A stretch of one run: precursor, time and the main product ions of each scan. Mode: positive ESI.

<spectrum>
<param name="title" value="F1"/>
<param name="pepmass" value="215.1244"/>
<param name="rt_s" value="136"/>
<masses>75.077 112.057 125.104 129.058 129.102 158.065 168.050 172.127 179.110 181.083 197.119 198.139 198.158 215.125</masses>
<heights>31 75 144 104 119 93 75 69 58 97 84 88 115 999</heights>
</spectrum>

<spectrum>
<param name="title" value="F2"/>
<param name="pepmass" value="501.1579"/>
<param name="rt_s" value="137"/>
<masses>99.854 239.035 261.095 261.111 263.133 267.181 269.045 275.088 283.021 288.187 293.131 355.084 387.187 457.140</masses>
<heights>591 774 752 999 849 644 612 741 601 580 677 612 688 612</heights>
</spectrum>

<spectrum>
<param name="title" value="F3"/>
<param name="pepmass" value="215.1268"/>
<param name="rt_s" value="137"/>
<masses>88.111 91.058 151.076 155.079 157.090 161.099 179.109 196.118 196.140 198.149 199.093 215.124</masses>
<heights>128 114 87 97 221 74 107 103 116 122 72 999</heights>
</spectrum>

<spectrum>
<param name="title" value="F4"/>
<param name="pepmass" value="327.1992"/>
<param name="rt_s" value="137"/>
<masses>89.046 89.060 133.086 175.093 177.115 178.115 209.114 221.135 239.153 267.053 283.167 293.158 325.176 327.197</masses>
<heights>55 145 176 75 475 51 46 47 92 48 98 54 107 999</heights>
</spectrum>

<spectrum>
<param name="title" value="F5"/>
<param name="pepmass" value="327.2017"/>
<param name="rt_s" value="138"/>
<masses>133.075 177.063 177.111 191.028 213.150 215.007 221.105 223.110 224.063 285.080 317.138 325.140 325.175 325.203</masses>
<heights>672 365 999 371 384 397 436 371 371 442 371 544 621 410</heights>
</spectrum>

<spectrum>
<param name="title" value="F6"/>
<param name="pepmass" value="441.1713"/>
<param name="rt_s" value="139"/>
<masses>178.060 206.139 210.101 233.076 235.102 239.127 240.063 241.135 251.133 259.073 261.107 285.121 299.219 441.170</masses>
<heights>110 110 95 574 110 108 97 124 400 159 100 119 100 999</heights>
</spectrum>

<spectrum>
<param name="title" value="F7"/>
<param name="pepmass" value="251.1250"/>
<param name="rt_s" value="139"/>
<masses>94.045 125.065 132.014 160.074 164.048 169.061 174.132 177.097 192.137 207.164 210.105 211.077 245.072 251.126</masses>
<heights>20 25 30 27 20 16 15 15 54 24 18 18 26 999</heights>
</spectrum>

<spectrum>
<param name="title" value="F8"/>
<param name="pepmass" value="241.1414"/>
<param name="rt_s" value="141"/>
<masses>92.053 101.058 135.083 164.068 169.086 178.118 181.084 183.102 188.995 189.089 205.124 207.153 223.094 236.093</masses>
<heights>769 643 631 459 838 459 999 792 471 436 677 792 574 850</heights>
</spectrum>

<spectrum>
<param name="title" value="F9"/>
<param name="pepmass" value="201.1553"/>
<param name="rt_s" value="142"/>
<masses>88.097 95.090 107.085 127.112 136.078 164.143 179.003 182.962 183.031 183.134 183.838 184.161</masses>
<heights>408 375 433 325 599 433 533 350 291 999 233 891</heights>
</spectrum>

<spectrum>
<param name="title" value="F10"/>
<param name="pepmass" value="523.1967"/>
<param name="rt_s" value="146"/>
<masses>95.011 180.052 208.056 261.088 283.115 283.152 311.249 317.137 319.202 335.156 337.100 338.100 365.135 507.504</masses>
<heights>51 55 46 50 123 52 74 51 45 42 999 124 48 51</heights>
</spectrum>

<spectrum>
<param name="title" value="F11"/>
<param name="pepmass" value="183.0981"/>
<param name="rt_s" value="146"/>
<masses>93.066 95.076 109.065 119.079 123.103 125.053 141.935 148.972 153.094 159.966 165.075 165.094 165.132 177.966</masses>
<heights>354 451 161 515 161 494 440 763 526 977 612 999 849 558</heights>
</spectrum>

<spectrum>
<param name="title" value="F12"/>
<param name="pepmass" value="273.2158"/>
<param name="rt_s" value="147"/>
<masses>86.085 95.088 142.046 193.112 216.058 228.095 237.196 248.075 255.198 256.194 257.215 265.057 266.066 273.217</masses>
<heights>43 43 49 39 42 45 143 39 54 44 49 43 41 999</heights>
</spectrum>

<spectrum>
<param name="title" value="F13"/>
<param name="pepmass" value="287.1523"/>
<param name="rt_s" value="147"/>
<masses>104.064 141.090 163.069 167.069 172.031 172.059 195.098 213.103 214.112 224.152 242.176 243.137 267.158 269.183</masses>
<heights>183 197 363 585 319 999 611 736 200 191 575 211 186 191</heights>
</spectrum>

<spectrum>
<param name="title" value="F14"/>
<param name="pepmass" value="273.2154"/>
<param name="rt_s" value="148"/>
<masses>86.102 95.051 105.037 107.071 138.085 157.086 160.065 168.121 179.007 197.044 226.182 254.168 256.199 273.217</masses>
<heights>188 145 133 200 145 130 208 135 128 198 255 145 188 999</heights>
</spectrum>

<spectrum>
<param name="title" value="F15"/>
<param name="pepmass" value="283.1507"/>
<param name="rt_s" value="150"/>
<masses>86.082 149.056 155.139 163.010 178.166 179.141 209.085 248.177 253.116 265.136 265.240 267.148 281.143 283.150</masses>
<heights>36 40 39 45 38 62 36 40 37 181 95 39 79 999</heights>
</spectrum>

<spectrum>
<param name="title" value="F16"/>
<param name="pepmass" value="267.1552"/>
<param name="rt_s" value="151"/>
<masses>123.039 123.122 139.072 163.115 177.154 179.036 183.119 196.995 208.141 215.029 232.095 245.065 249.153 267.154</masses>
<heights>59 72 61 62 61 61 92 65 55 53 60 118 95 999</heights>
</spectrum>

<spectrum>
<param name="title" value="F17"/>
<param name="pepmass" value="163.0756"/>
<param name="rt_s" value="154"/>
<masses>105.036 116.000 122.013 138.941 147.050 163.078</masses>
<heights>434 95 147 151 80 999</heights>
</spectrum>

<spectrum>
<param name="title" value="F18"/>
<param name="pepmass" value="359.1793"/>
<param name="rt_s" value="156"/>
<masses>86.090 105.032 109.063 155.106 157.053 163.077 164.076 202.072 228.137 274.129 285.145 343.152 357.205 359.185</masses>
<heights>125 302 171 117 155 999 196 153 119 186 130 185 259 516</heights>
</spectrum>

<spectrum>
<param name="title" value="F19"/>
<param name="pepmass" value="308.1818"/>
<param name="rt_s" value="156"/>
<masses>95.035 105.031 121.063 214.132 238.016 244.050 251.120 289.142 291.090 291.135 292.067 306.114 306.172 306.246</masses>
<heights>265 248 999 245 288 188 204 282 184 188 188 228 299 325</heights>
</spectrum>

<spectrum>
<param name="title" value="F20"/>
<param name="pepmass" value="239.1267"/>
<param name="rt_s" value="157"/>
<masses>105.032 109.067 119.076 135.074 163.038 163.072 164.066 175.004 177.130 187.081 194.104 220.133 221.082 221.120</masses>
<heights>403 184 130 166 252 999 135 166 145 135 155 326 204 166</heights>
</spectrum>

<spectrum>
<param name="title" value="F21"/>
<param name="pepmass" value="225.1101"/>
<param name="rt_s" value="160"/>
<masses>95.091 99.043 119.076 121.017 121.028 123.121 127.110 165.052 173.129 178.100 191.103 207.141 209.152 225.108</masses>
<heights>185 431 228 285 358 167 130 242 138 151 140 173 203 999</heights>
</spectrum>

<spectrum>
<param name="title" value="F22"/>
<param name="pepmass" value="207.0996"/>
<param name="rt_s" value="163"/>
<masses>105.030 118.070 121.087 147.116 154.943 160.071 161.106 165.108 166.090 189.087 190.983 197.050 197.099 207.096</masses>
<heights>127 140 108 86 132 84 84 95 114 188 106 93 121 999</heights>
</spectrum>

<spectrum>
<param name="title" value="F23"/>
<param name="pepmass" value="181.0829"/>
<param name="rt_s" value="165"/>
<masses>97.066 98.975 105.034 139.963 153.049 155.100 157.968 158.969 159.975 163.075 164.056 164.071 169.046 181.085</masses>
<heights>38 23 25 29 22 27 38 33 26 34 22 29 24 999</heights>
</spectrum>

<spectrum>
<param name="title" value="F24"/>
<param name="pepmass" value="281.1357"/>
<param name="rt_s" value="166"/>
<masses>85.100 100.048 133.087 135.120 176.074 185.169 207.097 227.203 235.139 241.105 246.140 254.745 265.251 279.127</masses>
<heights>640 595 696 999 651 797 786 606 696 786 865 674 774 628</heights>
</spectrum>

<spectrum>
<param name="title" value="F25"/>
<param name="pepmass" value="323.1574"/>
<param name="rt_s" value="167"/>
<masses>121.029 121.065 136.075 137.059 164.071 165.063 168.101 182.078 183.011 217.104 236.137 321.064 321.145 323.157</masses>
<heights>242 284 299 238 779 295 254 833 307 235 261 325 439 999</heights>
</spectrum>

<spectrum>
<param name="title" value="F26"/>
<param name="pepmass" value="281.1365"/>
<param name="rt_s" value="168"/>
<masses>80.024 91.057 101.094 123.037 161.097 163.120 165.077 167.075 197.011 246.232 263.155 267.047 279.119 279.151</masses>
<heights>976 942 749 908 988 965 783 931 715 761 852 749 999 954</heights>
</spectrum>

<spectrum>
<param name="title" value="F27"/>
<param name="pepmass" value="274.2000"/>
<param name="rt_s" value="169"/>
<masses>95.080 105.068 125.096 129.050 144.052 165.092 195.116 197.059 197.118 210.156 221.058 255.158 256.172 256.197</masses>
<heights>720 674 999 767 697 732 767 836 813 813 860 930 825 720</heights>
</spectrum>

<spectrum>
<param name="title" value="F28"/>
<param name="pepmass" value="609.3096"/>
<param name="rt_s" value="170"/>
<masses>267.164 269.142 293.105 293.135 297.137 298.152 313.133 337.110 338.100 351.179 365.127 366.151 383.186 609.308</masses>
<heights>110 82 75 218 94 83 67 255 126 71 260 134 73 999</heights>
</spectrum>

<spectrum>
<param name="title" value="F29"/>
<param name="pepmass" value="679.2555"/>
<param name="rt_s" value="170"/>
<masses>249.110 337.103 338.106 365.135 366.135 367.141</masses>
<heights>38 428 69 999 185 41</heights>
</spectrum>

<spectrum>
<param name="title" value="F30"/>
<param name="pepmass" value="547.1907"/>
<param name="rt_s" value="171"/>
<masses>133.092 177.095 177.114 203.136 233.081 236.101 274.164 284.118 337.018 337.103 338.104 339.107 365.124 545.187</masses>
<heights>68 38 43 30 192 33 34 35 55 999 146 43 59 198</heights>
</spectrum>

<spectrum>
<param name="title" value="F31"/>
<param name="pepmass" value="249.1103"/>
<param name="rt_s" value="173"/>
<masses>93.063 117.070 157.072 159.019 170.075 175.052 181.078 187.074 188.047 199.079 207.090 222.025 233.160 249.109</masses>
<heights>64 93 63 67 114 101 80 92 80 68 68 65 67 999</heights>
</spectrum>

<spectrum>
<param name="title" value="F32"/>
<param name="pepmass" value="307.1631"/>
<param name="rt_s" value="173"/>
<masses>124.076 126.094 136.073 138.091 152.072 164.070 165.066 170.078 182.082 263.073 289.148 290.147 305.128 305.216</masses>
<heights>51 48 53 197 93 999 97 88 252 45 304 61 72 77</heights>
</spectrum>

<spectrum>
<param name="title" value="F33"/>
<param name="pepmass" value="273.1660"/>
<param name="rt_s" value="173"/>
<masses>114.086 122.049 130.942 137.060 169.082 172.078 192.144 195.049 204.147 234.078 255.237 256.092 271.242 273.165</masses>
<heights>52 57 66 115 67 63 51 86 59 54 86 66 193 999</heights>
</spectrum>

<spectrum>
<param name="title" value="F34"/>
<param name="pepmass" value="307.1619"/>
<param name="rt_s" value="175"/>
<masses>102.106 105.033 137.046 159.061 164.072 165.072 182.083 184.099 244.137 287.210 289.150 290.084 305.124 305.147</masses>
<heights>345 278 283 319 999 345 386 273 324 345 860 278 453 433</heights>
</spectrum>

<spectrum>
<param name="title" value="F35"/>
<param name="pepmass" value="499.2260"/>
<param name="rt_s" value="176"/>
<masses>181.048 185.113 267.154 337.029 337.104 338.106 339.113</masses>
<heights>116 118 63 35 999 204 42</heights>
</spectrum>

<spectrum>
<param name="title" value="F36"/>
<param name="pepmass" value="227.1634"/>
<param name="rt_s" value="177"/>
<masses>109.101 110.109 123.082 127.074 127.113 133.103 139.110 151.112 167.145 191.136 209.118 209.151 210.161 227.161</masses>
<heights>378 99 110 87 888 94 85 127 85 89 110 947 139 999</heights>
</spectrum>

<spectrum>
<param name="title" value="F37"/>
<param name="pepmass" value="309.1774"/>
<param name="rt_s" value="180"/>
<masses>105.037 121.047 121.066 166.074 166.999 190.146 208.103 245.033 249.154 250.170 291.169 293.186 307.115 307.154</masses>
<heights>481 458 999 406 383 392 411 374 387 434 570 644 621 584</heights>
</spectrum>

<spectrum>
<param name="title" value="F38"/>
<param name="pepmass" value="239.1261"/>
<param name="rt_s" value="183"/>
<masses>83.037 95.047 97.063 105.033 109.100 116.109 163.037 163.071 165.094 191.037 207.157 221.156 223.102 239.124</masses>
<heights>144 150 170 416 162 144 150 999 152 138 162 136 138 541</heights>
</spectrum>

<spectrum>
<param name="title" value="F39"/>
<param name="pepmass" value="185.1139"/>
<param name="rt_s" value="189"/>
<masses>91.053 95.085 113.056 125.101 129.993 137.101 141.962 166.095 167.092 178.167 185.112</masses>
<heights>57 16 45 39 44 34 37 54 90 9 999</heights>
</spectrum>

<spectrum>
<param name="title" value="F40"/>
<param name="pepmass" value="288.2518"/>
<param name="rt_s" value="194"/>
<masses>91.053 93.038 95.081 111.117 119.084 165.118 171.138 173.132 182.123 184.170 187.140 242.208 286.211 288.251</masses>
<heights>38 44 69 42 42 48 40 55 40 64 38 58 43 999</heights>
</spectrum>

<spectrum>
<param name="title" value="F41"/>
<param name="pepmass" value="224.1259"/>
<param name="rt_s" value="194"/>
<masses>82.074 105.070 107.088 113.058 133.066 147.122 149.098 161.096 163.113 197.020 200.977 206.105 209.116 224.124</masses>
<heights>83 88 90 48 44 60 62 70 52 50 71 42 45 999</heights>
</spectrum>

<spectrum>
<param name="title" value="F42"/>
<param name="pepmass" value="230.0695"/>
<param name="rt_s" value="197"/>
<masses>100.989 105.034 106.037 149.061 150.062 160.988 178.999 181.023 197.011 198.024 207.052 213.105 215.019 230.069</masses>
<heights>126 999 201 244 317 216 202 167 360 132 216 156 713 570</heights>
</spectrum>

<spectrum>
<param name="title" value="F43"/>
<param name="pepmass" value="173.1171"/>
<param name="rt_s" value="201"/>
<masses>83.089 95.086 109.070 109.099 115.845 119.084 137.088 138.062 149.940 155.044 155.103 158.875 173.114</masses>
<heights>52 91 90 538 54 66 46 38 56 56 213 24 999</heights>
</spectrum>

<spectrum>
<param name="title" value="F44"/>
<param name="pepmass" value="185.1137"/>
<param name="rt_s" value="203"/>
<masses>99.080 109.100 130.100 139.109 145.994 149.096 163.111 167.083 167.106 168.012 179.985 181.105 181.134 185.114</masses>
<heights>144 97 102 77 80 87 110 90 150 87 106 96 74 999</heights>
</spectrum>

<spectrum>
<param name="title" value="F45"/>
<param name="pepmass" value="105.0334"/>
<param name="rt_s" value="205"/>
<masses>103.056 105.034</masses>
<heights>13 999</heights>
</spectrum>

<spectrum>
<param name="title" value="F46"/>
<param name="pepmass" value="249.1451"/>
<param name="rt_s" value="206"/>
<masses>97.053 97.108 109.101 129.051 130.061 163.115 177.069 181.156 209.062 213.089 228.028 230.062 231.166 249.144</masses>
<heights>121 183 125 562 146 114 112 127 121 125 112 157 127 999</heights>
</spectrum>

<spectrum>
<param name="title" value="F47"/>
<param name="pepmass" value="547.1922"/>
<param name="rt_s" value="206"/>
<masses>233.073 337.104 338.108</masses>
<heights>128 999 163</heights>
</spectrum>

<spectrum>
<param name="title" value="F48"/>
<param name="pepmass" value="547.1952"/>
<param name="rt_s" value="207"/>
<masses>233.074 337.106 338.106 339.112 399.107</masses>
<heights>128 999 134 42 41</heights>
</spectrum>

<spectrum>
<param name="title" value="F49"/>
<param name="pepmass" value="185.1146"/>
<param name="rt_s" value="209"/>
<masses>111.118 121.092 127.097 139.114 144.129 160.976 161.089 163.114 166.071 167.111 168.136 179.105 181.100 185.114</masses>
<heights>74 85 71 91 51 70 74 226 98 68 244 55 85 999</heights>
</spectrum>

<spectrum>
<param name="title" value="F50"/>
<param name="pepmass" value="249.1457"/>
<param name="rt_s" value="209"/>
<masses>107.050 121.062 175.107 203.021 209.077 215.025 229.130 230.151 231.010 231.157 232.141 232.169 233.106 249.145</masses>
<heights>33 27 26 26 25 23 21 24 26 21 22 21 31 999</heights>
</spectrum>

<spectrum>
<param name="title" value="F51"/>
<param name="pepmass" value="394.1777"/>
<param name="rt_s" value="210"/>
<masses>189.107 197.064 201.092 209.071 223.128 227.086 233.061 245.088 246.098 277.073 392.208 392.234 392.268 394.173</masses>
<heights>72 59 70 81 49 192 53 999 133 70 130 101 78 382</heights>
</spectrum>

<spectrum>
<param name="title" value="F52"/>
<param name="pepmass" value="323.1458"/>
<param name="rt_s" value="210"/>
<masses>97.064 123.083 137.095 209.109 212.086 275.174 288.178 303.182 304.222 305.182 317.094 321.171 321.228 323.149</masses>
<heights>116 111 103 171 111 130 116 212 114 117 141 528 199 999</heights>
</spectrum>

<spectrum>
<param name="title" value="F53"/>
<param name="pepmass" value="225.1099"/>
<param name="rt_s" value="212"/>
<masses>127.057 127.078 133.101 145.080 161.091 161.979 179.115 189.097 189.134 191.147 197.095 207.191 209.136 225.107</masses>
<heights>261 299 204 276 236 204 232 236 210 251 198 217 210 999</heights>
</spectrum>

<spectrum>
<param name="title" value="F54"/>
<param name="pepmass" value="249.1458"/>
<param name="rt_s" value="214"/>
<masses>105.069 109.034 118.087 192.012 194.080 203.145 207.103 215.106 218.088 221.075 223.196 232.006 232.113 233.151</masses>
<heights>936 968 718 999 687 843 764 624 593 764 655 593 859 624</heights>
</spectrum>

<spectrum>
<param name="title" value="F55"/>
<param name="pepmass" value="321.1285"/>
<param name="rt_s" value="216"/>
<masses>81.073 103.056 155.108 162.085 175.112 204.133 212.079 221.073 302.135 303.175 319.106 319.128 319.198 321.131</masses>
<heights>152 111 106 116 135 132 111 165 118 132 110 143 122 999</heights>
</spectrum>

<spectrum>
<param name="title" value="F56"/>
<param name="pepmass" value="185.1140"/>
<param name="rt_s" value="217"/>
<masses>113.061 116.105 139.091 163.109 166.118 167.106 174.127 183.095 185.114</masses>
<heights>101 120 87 204 136 110 120 89 999</heights>
</spectrum>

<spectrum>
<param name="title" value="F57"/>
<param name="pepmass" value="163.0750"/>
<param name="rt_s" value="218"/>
<masses>83.080 105.036 106.028 107.059 163.073</masses>
<heights>134 228 103 131 999</heights>
</spectrum>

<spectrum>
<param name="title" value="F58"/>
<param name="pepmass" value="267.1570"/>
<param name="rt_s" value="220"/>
<masses>91.033 107.083 119.082 161.062 182.083 195.101 195.135 197.034 203.144 210.053 220.180 231.126 249.081 249.123</masses>
<heights>818 698 710 662 662 638 662 638 975 674 951 999 650 891</heights>
</spectrum>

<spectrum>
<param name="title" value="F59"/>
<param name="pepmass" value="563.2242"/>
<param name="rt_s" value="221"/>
<masses>249.111 250.120 337.103 338.107</masses>
<heights>141 36 999 144</heights>
</spectrum>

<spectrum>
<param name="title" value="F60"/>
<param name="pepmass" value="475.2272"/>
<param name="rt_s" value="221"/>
<masses>233.076 249.110 249.159 250.109 251.125 262.146 263.130 265.142 267.115 267.150 458.279 472.297 473.261 473.303</masses>
<heights>175 999 51 168 94 41 38 48 45 74 44 37 42 39</heights>
</spectrum>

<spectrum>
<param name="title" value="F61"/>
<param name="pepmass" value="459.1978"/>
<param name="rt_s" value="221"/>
<masses>89.063 133.083 233.077 234.078 249.051 249.110 249.144 250.102 261.105 297.224 311.221 457.187 457.234 457.302</masses>
<heights>66 58 999 64 69 750 160 55 73 47 59 61 62 69</heights>
</spectrum>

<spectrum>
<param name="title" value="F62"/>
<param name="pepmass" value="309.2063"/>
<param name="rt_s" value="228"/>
<masses>95.086 135.044 141.083 211.170 233.165 235.179 245.195 255.172 262.218 273.185 290.211 291.190 293.208 307.174</masses>
<heights>442 344 403 944 391 486 565 407 434 762 340 999 979 344</heights>
</spectrum>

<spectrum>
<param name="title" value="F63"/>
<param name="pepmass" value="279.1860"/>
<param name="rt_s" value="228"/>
<masses>125.086 127.107 141.123 155.090 161.060 193.131 193.157 209.125 233.175 260.199 261.204 263.164 277.142 279.182</masses>
<heights>119 124 126 126 116 119 108 107 112 602 160 123 117 999</heights>
</spectrum>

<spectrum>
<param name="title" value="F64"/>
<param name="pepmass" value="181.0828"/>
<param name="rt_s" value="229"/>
<masses>135.011 135.074 135.121 148.982 162.963 163.101 165.129 181.086</masses>
<heights>79 128 152 92 119 106 128 999</heights>
</spectrum>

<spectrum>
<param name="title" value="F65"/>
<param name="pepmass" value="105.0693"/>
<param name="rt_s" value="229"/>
<masses>105.032 105.070</masses>
<heights>314 999</heights>
</spectrum>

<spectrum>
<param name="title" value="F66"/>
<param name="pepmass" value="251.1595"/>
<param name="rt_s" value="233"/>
<masses>86.955 95.048 120.057 150.026 166.077 167.081 181.070 191.093 204.140 205.153 233.155 233.209 249.095 251.163</masses>
<heights>44 74 49 43 181 62 44 53 68 74 54 60 54 999</heights>
</spectrum>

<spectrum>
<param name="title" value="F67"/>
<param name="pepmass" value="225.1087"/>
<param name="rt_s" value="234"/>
<masses>105.037 109.100 113.067 115.078 154.036 167.111 190.139 202.101 206.127 207.147 209.154 223.032 225.112</masses>
<heights>214 131 93 82 77 77 126 141 82 163 182 78 999</heights>
</spectrum>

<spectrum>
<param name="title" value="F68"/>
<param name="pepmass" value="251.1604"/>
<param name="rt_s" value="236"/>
<masses>87.098 120.091 123.083 166.078 167.088 180.142 193.008 193.124 211.066 222.144 231.007 232.156 233.142 234.110</masses>
<heights>908 749 842 908 723 579 960 552 815 539 592 999 552 486</heights>
</spectrum>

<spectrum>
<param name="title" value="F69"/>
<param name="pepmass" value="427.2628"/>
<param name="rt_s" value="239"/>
<masses>118.088 179.153 199.141 215.136 230.171 277.184 295.217 298.150 302.200 340.214 412.303 425.230 425.251 427.268</masses>
<heights>88 31 31 27 49 46 30 43 33 113 42 99 112 999</heights>
</spectrum>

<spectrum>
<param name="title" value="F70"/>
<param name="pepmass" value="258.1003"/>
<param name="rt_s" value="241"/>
<masses>105.026 106.040 160.981 160.992 163.066 164.079 191.060 197.011 209.071 214.976 214.989 215.021 240.127 258.098</masses>
<heights>460 311 309 342 665 999 466 852 269 240 265 912 468 931</heights>
</spectrum>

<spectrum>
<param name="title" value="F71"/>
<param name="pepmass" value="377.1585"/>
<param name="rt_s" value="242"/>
<masses>105.032 160.983 178.993 197.000 197.019 214.993 229.081 249.096 258.100 267.111 277.204 295.086 313.103 375.209</masses>
<heights>129 74 224 76 97 87 66 120 999 78 69 213 254 67</heights>
</spectrum>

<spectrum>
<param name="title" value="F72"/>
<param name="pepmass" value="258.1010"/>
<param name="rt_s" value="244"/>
<masses>105.033 106.034 160.985 163.072 164.076 179.002 198.009 215.011 239.120 240.134 240.164 240.200 241.133 241.204</masses>
<heights>434 328 490 999 430 426 464 460 320 403 999 897 565 400</heights>
</spectrum>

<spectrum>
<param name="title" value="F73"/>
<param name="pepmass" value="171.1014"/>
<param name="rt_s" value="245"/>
<masses>89.062 91.052 107.081 111.019 111.088 125.090</masses>
<heights>408 426 608 982 339 999</heights>
</spectrum>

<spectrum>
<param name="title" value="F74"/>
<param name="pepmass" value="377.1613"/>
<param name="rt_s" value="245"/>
<masses>105.033 160.989 178.999 197.012 197.082 215.023 258.101 259.105 277.070 295.083 296.086 313.098</masses>
<heights>44 80 78 77 37 84 999 49 80 132 44 72</heights>
</spectrum>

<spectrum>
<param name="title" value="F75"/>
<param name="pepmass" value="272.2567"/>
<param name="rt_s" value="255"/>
<masses>91.057 97.062 119.089 123.109 125.101 130.060 141.095 159.079 201.132 237.225 253.136 253.161 254.155 256.237</masses>
<heights>860 759 809 936 771 784 721 974 873 746 999 961 898 797</heights>
</spectrum>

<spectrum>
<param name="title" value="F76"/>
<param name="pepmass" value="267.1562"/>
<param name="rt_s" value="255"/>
<masses>121.036 127.047 133.103 147.118 149.095 164.104 165.052 183.115 191.099 221.163 231.177 249.163 251.193 267.155</masses>
<heights>76 65 66 70 58 81 66 77 64 57 69 60 71 999</heights>
</spectrum>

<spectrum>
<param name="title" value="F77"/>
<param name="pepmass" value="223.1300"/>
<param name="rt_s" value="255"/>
<masses>153.107 163.136 166.089 171.109 175.111 179.080 187.113 199.065 205.102 223.129</masses>
<heights>38 33 21 56 53 31 36 35 21 999</heights>
</spectrum>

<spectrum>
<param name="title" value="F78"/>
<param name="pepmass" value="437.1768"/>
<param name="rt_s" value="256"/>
<masses>175.108 235.135 236.141 245.136 257.115 261.109 377.118 377.152 417.233 419.220 435.160 435.238 435.326 437.172</masses>
<heights>231 544 193 104 142 121 103 375 160 114 987 454 152 999</heights>
</spectrum>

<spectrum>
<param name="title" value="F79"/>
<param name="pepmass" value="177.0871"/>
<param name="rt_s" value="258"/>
<masses>97.996 105.023 106.075 159.078 163.030 177.086</masses>
<heights>80 40 122 90 84 999</heights>
</spectrum>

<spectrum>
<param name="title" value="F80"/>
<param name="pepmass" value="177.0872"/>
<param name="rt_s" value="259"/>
<masses>149.082 171.032</masses>
<heights>999 958</heights>
</spectrum>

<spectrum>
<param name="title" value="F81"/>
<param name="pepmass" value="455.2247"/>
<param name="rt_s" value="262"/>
<masses>121.062 133.105 150.066 238.226 267.116 283.167 285.103 325.168 327.220 435.192 452.278 453.204 453.230 453.295</masses>
<heights>506 621 466 466 777 581 493 506 520 547 702 958 972 999</heights>
</spectrum>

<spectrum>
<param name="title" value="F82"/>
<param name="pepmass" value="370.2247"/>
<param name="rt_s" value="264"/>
<masses>79.055 139.102 169.070 275.157 281.109 281.138 281.192 282.132 333.196 351.255 352.245 353.227 368.217 368.245</masses>
<heights>158 156 150 152 280 999 139 141 144 312 203 137 317 257</heights>
</spectrum>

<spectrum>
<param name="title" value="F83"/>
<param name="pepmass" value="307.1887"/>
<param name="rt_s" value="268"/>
<masses>91.055 93.064 105.069 135.085 145.106 147.080 163.109 171.115 261.178 279.172 279.200 288.197 291.190 305.159</masses>
<heights>412 344 459 314 392 466 307 341 435 321 520 999 712 564</heights>
</spectrum>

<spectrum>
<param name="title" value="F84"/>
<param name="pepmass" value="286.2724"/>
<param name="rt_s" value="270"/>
<masses>93.070 121.075 149.087 150.125 151.119 195.127 197.020 227.162 249.185 260.164 267.178 268.192 270.156 286.274</masses>
<heights>155 102 97 97 136 93 110 137 139 116 117 103 95 999</heights>
</spectrum>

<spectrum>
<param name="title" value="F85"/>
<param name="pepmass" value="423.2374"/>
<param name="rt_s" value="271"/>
<masses>108.084 180.989 187.111 191.109 196.148 252.152 261.093 265.143 302.155 385.213 421.230 421.264 421.303 423.231</masses>
<heights>57 62 63 57 46 51 53 46 63 48 100 126 126 999</heights>
</spectrum>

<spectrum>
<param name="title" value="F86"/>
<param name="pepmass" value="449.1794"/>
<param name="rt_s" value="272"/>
<masses>105.071 164.108 165.112 211.136 261.110 264.199 276.189 292.229 293.193 295.221 430.251 447.245 447.277 449.177</masses>
<heights>90 180 82 97 145 67 91 85 55 58 64 194 312 999</heights>
</spectrum>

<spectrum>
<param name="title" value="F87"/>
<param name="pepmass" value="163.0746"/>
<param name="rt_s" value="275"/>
<masses>105.034 163.074</masses>
<heights>234 999</heights>
</spectrum>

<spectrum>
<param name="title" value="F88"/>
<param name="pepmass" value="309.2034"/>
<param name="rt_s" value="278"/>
<masses>97.068 175.087 175.112 180.107 189.103 189.134 193.127 273.185 275.201 291.177 291.199 292.181 293.208 309.199</masses>
<heights>293 214 260 187 210 181 370 345 498 347 401 266 201 999</heights>
</spectrum>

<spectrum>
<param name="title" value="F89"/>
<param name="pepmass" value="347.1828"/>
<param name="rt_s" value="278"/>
<masses>111.040 155.108 163.076 165.047 169.072 211.137 223.102 249.140 303.221 345.127 345.199 345.235 345.251 347.180</masses>
<heights>80 77 89 92 79 124 136 73 82 180 151 83 96 999</heights>
</spectrum>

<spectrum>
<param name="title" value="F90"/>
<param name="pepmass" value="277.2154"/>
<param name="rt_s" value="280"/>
<masses>120.082 161.135 163.080 166.085 166.140 177.131 179.102 196.174 209.148 241.197 259.132 259.208 275.212 277.213</masses>
<heights>70 113 51 57 49 61 49 60 74 90 65 54 52 999</heights>
</spectrum>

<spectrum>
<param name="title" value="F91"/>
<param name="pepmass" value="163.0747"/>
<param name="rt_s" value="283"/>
<masses>93.070 105.035 106.028 107.073 146.093 163.073</masses>
<heights>162 259 137 73 113 999</heights>
</spectrum>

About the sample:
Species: Homo sapiens
Instrument: maXis
Method: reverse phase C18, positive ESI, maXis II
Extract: 80% methanol
Material: skin swab
Clinical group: deceased
Treatment: decomposition of donor body outdoors
Dataset: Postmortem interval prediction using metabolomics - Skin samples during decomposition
